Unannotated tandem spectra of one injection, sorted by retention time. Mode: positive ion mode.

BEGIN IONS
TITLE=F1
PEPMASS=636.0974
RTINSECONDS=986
133.0843 100
134.0876 27
165.0890 18
166.0918 14
177.1099 26
247.2016 22
248.2073 14
291.2286 28
292.2317 45
293.2343 13
END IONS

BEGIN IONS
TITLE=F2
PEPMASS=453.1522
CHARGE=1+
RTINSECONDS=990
379.2701 15
392.4552 14
393.1742 18
395.3265 22
396.2071 14
397.1794 20
408.2818 16
411.2606 39
435.3728 100
436.4085 79
END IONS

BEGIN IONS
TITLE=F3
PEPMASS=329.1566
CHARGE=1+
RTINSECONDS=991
98.9832 49
105.0686 7
133.0634 15
187.1095 100
199.1089 4
209.0933 21
213.1247 6
227.1405 11
268.2604 46
269.1870 16
END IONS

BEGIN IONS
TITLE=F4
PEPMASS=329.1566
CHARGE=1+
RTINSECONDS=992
174.8589 8
187.0284 95
196.9947 17
209.0343 33
250.8974 54
252.9312 100
268.2626 54
269.1117 94
273.0175 36
311.1748 32
END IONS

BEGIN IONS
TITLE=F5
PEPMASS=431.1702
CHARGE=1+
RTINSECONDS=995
215.0478 13
241.1188 16
243.0340 6
271.1446 32
279.0478 13
318.9422 30
320.8561 21
335.1292 100
353.1912 8
375.0970 99
END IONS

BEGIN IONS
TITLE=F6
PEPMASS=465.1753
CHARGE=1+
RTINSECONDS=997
331.1143 4
377.1347 2
387.2003 66
409.1337 21
433.1880 100
END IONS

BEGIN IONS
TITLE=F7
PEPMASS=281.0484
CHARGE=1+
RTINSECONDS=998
169.1447 4
199.1472 10
223.1303 5
225.0983 7
239.2408 5
245.2674 12
253.2741 5
262.2604 13
263.2260 100
264.2339 11
END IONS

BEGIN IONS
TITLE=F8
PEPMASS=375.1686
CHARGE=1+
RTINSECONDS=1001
255.2169 17
256.1929 16
263.0974 3
319.0591 100
357.1497 7
END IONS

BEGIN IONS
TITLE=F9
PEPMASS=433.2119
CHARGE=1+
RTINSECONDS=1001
98.9832 100
117.0087 5
147.1152 4
193.0988 9
208.9505 14
210.9476 19
212.9442 2
244.9945 4
321.0248 6
377.0859 11
END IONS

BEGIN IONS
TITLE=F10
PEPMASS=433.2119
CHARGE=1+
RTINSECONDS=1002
105.0639 12
208.9230 6
210.9907 9
309.1113 13
318.9049 11
320.8570 100
322.8819 66
337.2321 7
377.0718 21
415.1834 42
END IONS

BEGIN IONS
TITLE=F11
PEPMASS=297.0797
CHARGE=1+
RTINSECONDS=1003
141.0478 4
167.0970 3
181.0543 7
193.1625 3
205.0844 5
219.1017 81
237.0102 3
261.1747 6
279.1409 81
281.0109 100
END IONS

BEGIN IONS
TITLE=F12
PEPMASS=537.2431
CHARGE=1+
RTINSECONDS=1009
149.0430 84
150.0424 19
281.0479 75
282.0482 85
299.0580 82
300.0580 100
345.9736 22
360.0241 24
415.0310 19
416.0321 72
END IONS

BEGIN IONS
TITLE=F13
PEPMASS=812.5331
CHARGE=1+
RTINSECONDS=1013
207.9321 100
454.1854 8
605.5372 66
627.5919 71
645.6041 7
714.6464 46
725.5045 99
751.9249 5
780.4366 5
794.5624 7
END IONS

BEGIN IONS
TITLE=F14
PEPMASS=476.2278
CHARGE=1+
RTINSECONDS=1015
289.2026 5
317.2283 5
362.3323 5
416.1497 6
417.1470 5
419.2767 7
420.3041 24
431.1129 100
458.1738 18
459.2360 68
END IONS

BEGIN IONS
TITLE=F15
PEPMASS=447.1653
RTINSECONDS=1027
215.1935 15
223.0734 13
241.0841 6
259.0908 23
271.2380 11
279.0788 22
289.2164 9
335.1228 93
391.1225 100
429.1227 15
END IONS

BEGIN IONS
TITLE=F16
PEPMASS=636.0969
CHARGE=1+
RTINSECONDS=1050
551.1548 6
575.4023 20
576.1673 18
592.2966 9
593.3851 5
600.6382 8
601.2654 28
617.3398 10
618.5322 100
619.2759 81
END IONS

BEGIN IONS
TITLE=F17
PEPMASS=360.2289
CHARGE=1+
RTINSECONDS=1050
119.0844 31
229.9216 10
240.2664 9
261.0620 4
269.9630 26
271.9613 8
318.8524 6
319.8549 16
320.8509 100
330.8466 26
END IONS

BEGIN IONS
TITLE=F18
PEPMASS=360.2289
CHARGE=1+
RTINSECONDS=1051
193.0287 22
275.0238 21
282.2072 17
300.1559 25
304.2101 18
315.1933 75
325.0666 35
342.2731 28
343.2267 100
344.0232 29
END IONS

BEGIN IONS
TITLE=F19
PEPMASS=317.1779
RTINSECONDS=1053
117.0087 82
118.0287 100
119.1285 28
122.0565 5
193.0702 7
194.1003 13
195.1644 16
196.0792 5
197.1627 6
299.1503 24
END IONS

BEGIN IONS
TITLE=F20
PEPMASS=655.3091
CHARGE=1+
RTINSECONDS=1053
181.0237 10
307.1058 6
313.1162 18
363.1679 27
369.1783 27
487.1221 10
517.3436 19
543.1836 100
599.2458 82
655.3069 23
END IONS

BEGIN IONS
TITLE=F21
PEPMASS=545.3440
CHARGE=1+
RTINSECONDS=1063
350.4158 24
459.8738 37
485.2290 48
487.2228 41
502.0730 31
503.1215 27
516.9122 31
527.3400 100
528.3077 79
536.0244 27
END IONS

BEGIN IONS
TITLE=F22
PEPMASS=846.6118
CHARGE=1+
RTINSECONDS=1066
562.3345 7
564.2849 14
605.8115 6
661.6648 100
745.6349 5
748.6140 8
759.4701 14
788.4795 8
819.8890 4
828.5172 10
END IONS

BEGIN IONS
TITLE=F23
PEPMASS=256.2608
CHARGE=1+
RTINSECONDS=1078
154.1387 11
186.1415 10
196.0760 10
203.1240 10
214.2065 17
214.9775 13
220.2134 26
221.1158 10
238.0998 100
239.1509 43
END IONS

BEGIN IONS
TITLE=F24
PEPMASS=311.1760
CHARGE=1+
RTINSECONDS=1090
105.0647 11
143.1066 3
167.0117 13
181.0468 12
193.0629 6
205.0637 24
207.0579 19
219.1583 8
233.1051 100
293.2287 9
END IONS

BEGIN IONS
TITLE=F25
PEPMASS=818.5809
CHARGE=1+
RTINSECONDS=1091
633.6377 100
634.3232 4
638.5182 4
731.5858 22
733.3903 8
743.2911 3
760.0426 4
782.6243 4
800.5991 11
801.5629 20
END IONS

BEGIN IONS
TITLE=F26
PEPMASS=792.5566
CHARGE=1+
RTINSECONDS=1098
606.5323 15
607.5956 100
705.5471 15
729.6045 7
733.6954 9
749.5966 8
756.9907 7
761.0477 8
774.3593 22
775.4832 16
END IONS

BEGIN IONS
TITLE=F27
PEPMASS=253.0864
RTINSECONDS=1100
133.1598 6
155.0019 6
169.0907 9
193.0373 33
194.9593 68
197.2189 6
207.2109 28
211.0497 47
217.2402 10
235.1447 100
END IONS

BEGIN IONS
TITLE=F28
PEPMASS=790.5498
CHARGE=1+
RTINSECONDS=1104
467.8511 4
508.1851 2
591.4076 45
605.6266 100
660.3314 2
731.8181 4
747.6475 2
772.5508 5
773.5768 20
776.2863 3
END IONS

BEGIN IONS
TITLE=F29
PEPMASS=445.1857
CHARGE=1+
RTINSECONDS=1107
215.1187 11
241.1454 25
271.1890 34
279.0606 13
333.0292 20
335.1615 72
353.1886 10
389.1095 100
427.2213 3
429.1013 8
END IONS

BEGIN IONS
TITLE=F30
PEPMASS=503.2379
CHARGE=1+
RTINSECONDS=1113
362.3067 23
369.4326 10
421.2333 6
429.1973 8
443.0871 10
447.3163 9
467.1955 10
485.3260 61
486.3268 100
494.7027 18
END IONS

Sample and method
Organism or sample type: Homo sapiens
Mass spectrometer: LTQ Orbitrap Velos
Time: 12 h
Material: cultured lung cells, lipid extract
Method: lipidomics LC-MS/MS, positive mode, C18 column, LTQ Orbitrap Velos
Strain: Calu-3
Treatment: pandemic H1N1 influenza virus (Cal04)
Extract: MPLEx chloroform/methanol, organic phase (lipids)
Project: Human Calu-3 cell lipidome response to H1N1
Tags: omics, lipidomics, H7N9
Repository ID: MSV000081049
